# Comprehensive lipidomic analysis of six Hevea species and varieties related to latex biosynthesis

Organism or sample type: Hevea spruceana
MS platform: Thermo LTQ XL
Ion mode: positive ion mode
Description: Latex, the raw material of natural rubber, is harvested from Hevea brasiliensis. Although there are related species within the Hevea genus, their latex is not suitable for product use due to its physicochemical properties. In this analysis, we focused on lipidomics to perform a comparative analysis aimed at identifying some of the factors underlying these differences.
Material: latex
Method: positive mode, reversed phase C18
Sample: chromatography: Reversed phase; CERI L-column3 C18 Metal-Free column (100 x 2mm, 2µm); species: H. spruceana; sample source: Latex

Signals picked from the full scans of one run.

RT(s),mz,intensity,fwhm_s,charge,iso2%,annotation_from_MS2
1219,685.4,5.6e4,20,1,12,
1219,605.5,3.1e4,16,1,-,
1219,705.5,1.2e4,16,-,-,
1224,701.4,2.5e4,20,-,-,
1224,820.6,1.7e4,16,1,-,
1228,858.7,1.5e4,12,-,-,
1232,663.5,3.4e5,16,1,-,
1232,615.5,5.4e4,16,1,-,
1232,313.3,2.7e4,16,-,-,
1232,830.7,2.4e4,20,1,-,
1232,852.7,2.0e4,16,1,-,
1232,575.5,1.9e4,16,1,-,
1232,668.6,1.8e4,24,1,-,
1232,631.5,1.3e4,20,-,-,
1236,337.3,3.5e4,24,1,-,
1240,601.5,1.6e4,20,1,-,
1240,339.3,1.5e4,20,-,-,
1240,657.5,1.0e4,16,-,-,
1244,277.2,9.5e3,20,-,-,
1248,684.6,1.4e4,16,-,-,
1260,654.6,1.1e4,12,-,-,
1265,844.7,8.3e4,21,1,-,C48H93NO10 [M+H]+
1265,682.6,6.4e4,21,1,11,C42H83NO5 [M+H]+
1265,867.7,4.5e4,16,1,-,
1265,468.8,1.8e4,16,-,-,
1265,889.7,9.8e3,16,-,-,
1269,928.8,2.5e4,16,1,-,
1269,882.6,1.9e4,16,-,-,
1269,900.7,1.3e4,25,-,-,
1277,503.1,1.1e4,21,1,-,
1281,784.7,1.5e4,17,1,-,
1281,756.6,1.2e4,21,1,-,
1289,826.7,2.1e4,16,1,-,
1289,617.5,1.1e4,16,-,-,
1293,848.7,3.4e4,21,1,20,
1293,656.6,3.2e4,16,1,-,
1293,808.7,2.4e4,16,1,14,
1293,339.3,1.2e4,21,-,-,
1297,475.4,1.3e4,16,-,-,
1297,419.4,1.1e4,16,-,-,
